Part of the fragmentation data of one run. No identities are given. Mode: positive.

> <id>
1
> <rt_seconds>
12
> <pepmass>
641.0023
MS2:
1) 170.051   35
2) 225.968   29
3) 240.039   32
4) 261.842   31
5) 296.997   32
6) 402.443   31
7) 464.896   35
8) 474.945   29
9) 602.028   100
10) 637.972   43

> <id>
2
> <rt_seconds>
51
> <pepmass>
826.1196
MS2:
1) 146.059   3
2) 188.070   28
3) 189.073   4
4) 205.098   7
5) 622.029   100
6) 623.032   12
7) 624.035   2

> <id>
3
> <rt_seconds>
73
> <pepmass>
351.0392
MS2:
1) 113.121   9
2) 121.029   12
3) 126.053   7
4) 166.082   9
5) 176.981   19
6) 194.995   20
7) 213.005   20
8) 231.020   100
9) 249.027   17
10) 300.981   15

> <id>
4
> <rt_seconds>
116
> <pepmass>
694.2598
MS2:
1) 138.054   21
2) 168.065   14
3) 225.122   7
4) 234.064   7
5) 536.194   7
6) 540.010   7
7) 570.469   7
8) 622.032   100
9) 622.153   7
10) 623.040   18

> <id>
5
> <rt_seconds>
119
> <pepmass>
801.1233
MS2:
1) 172.025   7
2) 180.100   11
3) 213.026   6
4) 407.147   7
5) 512.028   6
6) 537.085   7
7) 546.060   8
8) 622.030   11
9) 644.011   100
10) 645.012   23

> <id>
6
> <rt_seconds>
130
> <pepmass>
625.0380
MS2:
1) 393.969   4
2) 415.974   3
3) 455.987   3
4) 475.993   4
5) 477.991   5
6) 540.006   15
7) 541.008   4
8) 558.017   5
9) 622.029   100
10) 623.032   32

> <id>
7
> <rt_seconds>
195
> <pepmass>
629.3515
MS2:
1) 141.101   23
2) 169.097   40
3) 203.104   25
4) 203.140   10
5) 204.109   8
6) 231.098   61
7) 232.100   7
8) 300.192   100
9) 301.195   20
10) 399.264   8

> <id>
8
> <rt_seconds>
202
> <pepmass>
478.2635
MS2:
1) 113.074   17
2) 150.091   13
3) 168.103   44
4) 195.107   16
5) 318.145   26
6) 321.181   13
7) 336.151   52
8) 435.255   15
9) 461.240   100
10) 462.245   17

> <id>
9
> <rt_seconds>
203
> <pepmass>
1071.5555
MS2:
1) 300.192   15
2) 369.212   11
3) 397.208   13
4) 399.258   11
5) 528.304   18
6) 544.262   100
7) 545.266   25
8) 673.303   10
9) 924.507   10
10) 1071.553   34

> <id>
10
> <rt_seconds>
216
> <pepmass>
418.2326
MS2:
1) 180.099   8
2) 193.097   52
3) 205.096   15
4) 247.145   11
5) 249.159   41
6) 250.164   10
7) 293.149   23
8) 294.157   100
9) 295.160   17
10) 418.235   17

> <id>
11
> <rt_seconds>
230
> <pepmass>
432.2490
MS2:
1) 146.095   12
2) 166.086   13
3) 193.098   56
4) 205.096   18
5) 207.112   11
6) 263.175   44
7) 307.166   25
8) 308.173   100
9) 309.176   20
10) 432.251   27

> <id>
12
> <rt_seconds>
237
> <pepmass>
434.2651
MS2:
1) 150.090   29
2) 168.103   65
3) 193.098   41
4) 194.103   57
5) 263.176   70
6) 264.179   40
7) 291.172   27
8) 308.170   22
9) 309.179   100
10) 434.269   51

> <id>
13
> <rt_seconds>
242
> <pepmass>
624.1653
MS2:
1) 393.970   3
2) 413.978   2
3) 415.973   2
4) 455.986   3
5) 475.995   4
6) 477.989   5
7) 540.007   14
8) 558.018   4
9) 622.029   100

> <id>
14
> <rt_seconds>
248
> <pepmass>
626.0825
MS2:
1) 331.956   4
2) 477.988   3
3) 478.997   5
4) 540.005   6
5) 541.008   11
6) 542.005   4
7) 560.017   4
8) 622.027   14
9) 623.031   100
10) 624.035   44

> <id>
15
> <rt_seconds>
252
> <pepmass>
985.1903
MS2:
1) 171.149   100
2) 199.144   75
3) 204.086   74
4) 244.169   65
5) 268.167   49
6) 286.175   34
7) 302.136   34
8) 345.213   33
9) 367.232   31
10) 523.303   50

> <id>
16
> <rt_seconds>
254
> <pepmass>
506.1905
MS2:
1) 257.129   15
2) 285.125   9
3) 287.133   10
4) 303.133   9
5) 307.143   100
6) 308.149   24
7) 309.121   13
8) 319.143   8
9) 416.196   11
10) 444.197   6

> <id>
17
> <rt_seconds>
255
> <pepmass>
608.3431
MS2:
1) 166.086   13
2) 358.175   65
3) 359.182   58
4) 360.187   8
5) 411.233   12
6) 482.248   7
7) 483.260   12
8) 484.263   10
9) 606.330   24
10) 608.343   100

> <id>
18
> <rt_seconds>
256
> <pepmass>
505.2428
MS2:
1) 171.091   16
2) 180.103   5
3) 197.062   4
4) 215.079   7
5) 307.144   100
6) 308.149   28
7) 309.158   9
8) 319.151   5
9) 414.193   6
10) 431.219   7

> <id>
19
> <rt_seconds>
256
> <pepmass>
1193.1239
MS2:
1) 169.134   24
2) 197.129   37
3) 204.087   17
4) 205.087   14
5) 260.111   19
6) 281.146   16
7) 296.200   26
8) 477.267   100
9) 478.274   17
10) 1193.123   22

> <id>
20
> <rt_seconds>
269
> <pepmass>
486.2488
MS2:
1) 173.128   3
2) 179.096   2
3) 183.104   3
4) 195.109   2
5) 196.111   12
6) 197.119   100
7) 198.121   13
8) 253.189   3

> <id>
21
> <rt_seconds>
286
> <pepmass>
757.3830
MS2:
1) 268.134   100
2) 269.134   14
3) 270.150   20
4) 280.132   26
5) 301.157   27
6) 303.171   28
7) 343.165   44
8) 344.170   35
9) 405.213   20
10) 469.261   15

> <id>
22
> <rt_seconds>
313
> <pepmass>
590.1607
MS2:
1) 472.135   3
2) 529.155   3
3) 530.154   1
4) 531.147   44
5) 532.151   14
6) 533.152   3
7) 588.166   5
8) 590.160   100

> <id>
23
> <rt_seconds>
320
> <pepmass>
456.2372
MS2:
1) 137.130   5
2) 182.095   13
3) 183.103   100
4) 184.106   18
5) 208.058   7
6) 209.057   7
7) 248.072   5
8) 251.067   5
9) 346.123   4
10) 407.212   5

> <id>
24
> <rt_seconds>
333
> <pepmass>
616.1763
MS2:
1) 498.148   3
2) 555.168   3
3) 556.167   1
4) 557.162   43
5) 558.165   15
6) 559.168   3
7) 614.181   5
8) 616.176   100

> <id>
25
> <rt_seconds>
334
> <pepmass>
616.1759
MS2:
1) 498.148   4
2) 543.147   1
3) 555.166   3
4) 556.169   1
5) 557.162   47
6) 558.166   16
7) 559.168   3
8) 614.180   6
9) 616.175   100

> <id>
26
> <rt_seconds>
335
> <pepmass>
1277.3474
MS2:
1) 204.087   10
2) 571.182   24
3) 613.173   10
4) 615.166   100
5) 616.173   56
6) 617.183   18
7) 1230.345   8
8) 1231.343   60
9) 1232.344   42
10) 1233.352   14

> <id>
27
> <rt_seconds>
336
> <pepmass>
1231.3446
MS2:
1) 159.089   8
2) 204.089   12
3) 229.115   6
4) 571.178   21
5) 572.187   6
6) 615.170   100
7) 616.173   52
8) 617.181   18
9) 618.183   7
10) 1231.351   35

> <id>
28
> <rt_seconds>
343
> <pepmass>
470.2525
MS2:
1) 135.077   4
2) 145.100   4
3) 155.087   5
4) 183.100   9
5) 196.112   16
6) 197.119   100
7) 198.121   15
8) 215.143   4
9) 321.290   3
10) 431.254   3

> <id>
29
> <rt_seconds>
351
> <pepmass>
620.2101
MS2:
1) 331.955   11
2) 393.970   20
3) 413.977   16
4) 415.972   12
5) 455.987   15
6) 475.992   20
7) 477.990   35
8) 540.007   100
9) 558.016   37
10) 620.206   18

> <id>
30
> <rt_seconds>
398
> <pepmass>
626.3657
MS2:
1) 286.068   8
2) 292.299   16
3) 477.987   5
4) 478.990   4
5) 534.317   4
6) 541.011   14
7) 542.012   4
8) 559.013   4
9) 623.032   100
10) 624.032   32

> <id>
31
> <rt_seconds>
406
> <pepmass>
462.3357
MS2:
1) 119.086   2
2) 149.093   3
3) 253.111   3
4) 264.176   3
5) 280.127   2
6) 292.298   11
7) 293.305   2
8) 310.314   7
9) 459.306   2
10) 462.336   100

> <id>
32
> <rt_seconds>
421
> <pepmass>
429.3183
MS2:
1) 113.064   5
2) 114.053   5
3) 115.036   7
4) 149.097   17
5) 150.101   8
6) 174.146   9
7) 188.018   5
8) 297.279   6
9) 311.297   5
10) 429.319   100

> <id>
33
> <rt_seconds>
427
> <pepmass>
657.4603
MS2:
1) 189.005   20
2) 203.021   21
3) 271.084   15
4) 299.116   24
5) 335.163   17
6) 337.179   49
7) 339.182   24
8) 355.191   100
9) 356.191   26
10) 357.193   22

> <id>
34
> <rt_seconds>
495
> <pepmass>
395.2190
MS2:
1) 148.962   28
2) 157.014   25
3) 170.994   30
4) 173.011   41
5) 174.990   91
6) 176.988   34
7) 177.003   47
8) 189.006   100
9) 191.022   23
10) 203.021   30

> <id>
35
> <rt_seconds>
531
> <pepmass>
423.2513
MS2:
1) 145.015   31
2) 170.995   34
3) 173.013   54
4) 174.990   80
5) 175.992   42
6) 185.013   38
7) 189.006   100
8) 191.018   46
9) 199.029   29
10) 203.020   50

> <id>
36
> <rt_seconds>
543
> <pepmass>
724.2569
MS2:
1) 627.173   2
2) 667.198   4
3) 669.185   2
4) 683.232   100
5) 684.234   38
6) 685.232   38
7) 686.233   11
8) 701.251   2
9) 703.249   3

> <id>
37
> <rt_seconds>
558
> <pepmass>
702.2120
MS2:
1) 223.063   42
2) 281.050   23
3) 285.008   23
4) 299.061   71
5) 341.015   26
6) 355.070   100
7) 356.070   26
8) 357.064   20
9) 359.029   44
10) 429.087   20

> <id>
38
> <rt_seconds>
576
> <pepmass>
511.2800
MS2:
1) 142.940   100
2) 147.130   8
3) 160.947   15
4) 185.951   9
5) 211.131   5
6) 242.113   6
7) 254.254   7
8) 264.269   6
9) 317.355   7
10) 444.531   6

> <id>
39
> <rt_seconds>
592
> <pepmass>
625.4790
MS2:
1) 330.217   4
2) 393.969   5
3) 477.986   6
4) 478.990   4
5) 540.004   15
6) 541.008   5
7) 558.015   5
8) 622.028   100
9) 623.031   55
10) 625.482   5

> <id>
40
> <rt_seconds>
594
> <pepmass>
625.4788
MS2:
1) 330.218   4
2) 393.969   5
3) 475.992   4
4) 477.990   9
5) 540.005   17
6) 541.005   6
7) 558.006   4
8) 622.029   100
9) 623.032   47
10) 625.483   7

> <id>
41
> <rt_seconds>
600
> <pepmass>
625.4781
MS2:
1) 330.219   3
2) 331.949   2
3) 475.988   4
4) 477.985   6
5) 540.004   11
6) 541.010   5
7) 558.012   3
8) 622.029   100
9) 623.031   43
10) 625.479   10

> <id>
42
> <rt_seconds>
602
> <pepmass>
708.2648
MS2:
1) 651.195   10
2) 652.209   6
3) 667.237   100
4) 667.741   8
5) 668.240   58
6) 668.732   8
7) 669.235   56
8) 670.239   15
9) 685.248   13
10) 708.267   7

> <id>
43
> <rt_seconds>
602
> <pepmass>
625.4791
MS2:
1) 331.954   4
2) 393.967   5
3) 477.988   6
4) 540.007   17
5) 541.010   6
6) 558.008   5
7) 559.026   3
8) 622.030   100
9) 623.030   47
10) 625.480   13

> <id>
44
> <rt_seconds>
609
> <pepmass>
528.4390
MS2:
1) 117.071   6
2) 135.114   10
3) 142.938   10
4) 190.900   13
5) 191.904   6
6) 264.272   16
7) 265.272   14
8) 266.279   5
9) 390.109   5
10) 528.442   100

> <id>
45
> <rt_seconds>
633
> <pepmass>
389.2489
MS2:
1) 178.901   8
2) 185.886   6
3) 204.116   6
4) 205.084   9
5) 269.918   6
6) 332.942   6
7) 364.174   7
8) 387.235   40
9) 387.266   19
10) 389.250   100

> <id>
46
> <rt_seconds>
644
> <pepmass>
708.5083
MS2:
1) 439.201   27
2) 495.263   75
3) 496.265   34
4) 497.275   9
5) 551.329   100
6) 552.326   36
7) 607.389   67
8) 608.388   35
9) 663.449   43
10) 664.455   38

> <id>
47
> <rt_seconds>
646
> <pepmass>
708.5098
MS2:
1) 439.205   10
2) 495.264   97
3) 496.273   25
4) 551.328   100
5) 552.330   36
6) 553.336   11
7) 607.390   81
8) 608.389   28
9) 663.451   60
10) 664.452   34

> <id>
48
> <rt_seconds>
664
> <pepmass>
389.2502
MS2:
1) 212.038   5
2) 217.046   5
3) 247.054   5
4) 289.127   6
5) 331.205   5
6) 387.234   20
7) 387.271   17
8) 389.247   100

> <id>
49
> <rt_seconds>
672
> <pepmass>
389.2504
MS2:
1) 159.036   7
2) 219.041   6
3) 247.245   6
4) 251.062   5
5) 255.091   5
6) 322.068   5
7) 370.204   5
8) 387.238   23
9) 387.262   23
10) 389.250   100

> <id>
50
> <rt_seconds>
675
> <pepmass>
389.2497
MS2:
1) 162.054   4
2) 191.068   6
3) 198.995   5
4) 269.101   6
5) 328.184   4
6) 387.240   15
7) 389.252   100

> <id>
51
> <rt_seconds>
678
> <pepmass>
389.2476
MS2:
1) 105.072   6
2) 145.068   8
3) 175.034   6
4) 177.049   6
5) 194.918   6
6) 195.100   8
7) 251.006   7
8) 387.233   13
9) 387.265   24
10) 389.250   100

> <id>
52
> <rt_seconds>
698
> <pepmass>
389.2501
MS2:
1) 136.083   5
2) 158.105   7
3) 213.110   6
4) 329.216   5
5) 341.186   5
6) 371.175   6
7) 375.162   7
8) 387.232   19
9) 387.265   17
10) 389.249   100

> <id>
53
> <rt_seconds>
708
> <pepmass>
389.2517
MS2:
1) 162.048   5
2) 179.109   5
3) 184.976   6
4) 190.899   4
5) 193.080   6
6) 242.138   4
7) 303.131   4
8) 331.232   10
9) 387.239   17
10) 389.250   100

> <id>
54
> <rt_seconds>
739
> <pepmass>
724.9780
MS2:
1) 582.016   12
2) 602.024   9
3) 681.958   11
4) 683.951   22
5) 701.961   100
6) 702.969   13
7) 703.960   38
8) 704.964   7
9) 711.956   12
10) 713.951   8

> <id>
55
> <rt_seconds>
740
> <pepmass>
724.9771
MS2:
1) 582.020   9
2) 602.022   5
3) 681.951   16
4) 683.958   22
5) 685.951   7
6) 701.960   100
7) 702.961   22
8) 703.959   38
9) 704.957   5
10) 711.952   12

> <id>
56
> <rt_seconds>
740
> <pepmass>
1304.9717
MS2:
1) 681.948   3
2) 683.953   14
3) 685.946   9
4) 701.961   100
5) 702.964   14
6) 703.960   34
7) 704.966   3
8) 711.963   8
9) 713.951   5
10) 1304.966   14

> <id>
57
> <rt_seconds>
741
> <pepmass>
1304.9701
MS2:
1) 683.952   22
2) 685.946   6
3) 701.962   100
4) 702.964   18
5) 703.957   37
6) 704.964   5
7) 711.955   8
8) 713.960   4
9) 1304.968   20

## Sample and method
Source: Mus musculus
MS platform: impact
Sample: extract: methanol-water (1:1); material: caecum tissue; health: healthy; method: C18 RP-UHPLC, Bruker Maxis Impact, positive ESI
Study: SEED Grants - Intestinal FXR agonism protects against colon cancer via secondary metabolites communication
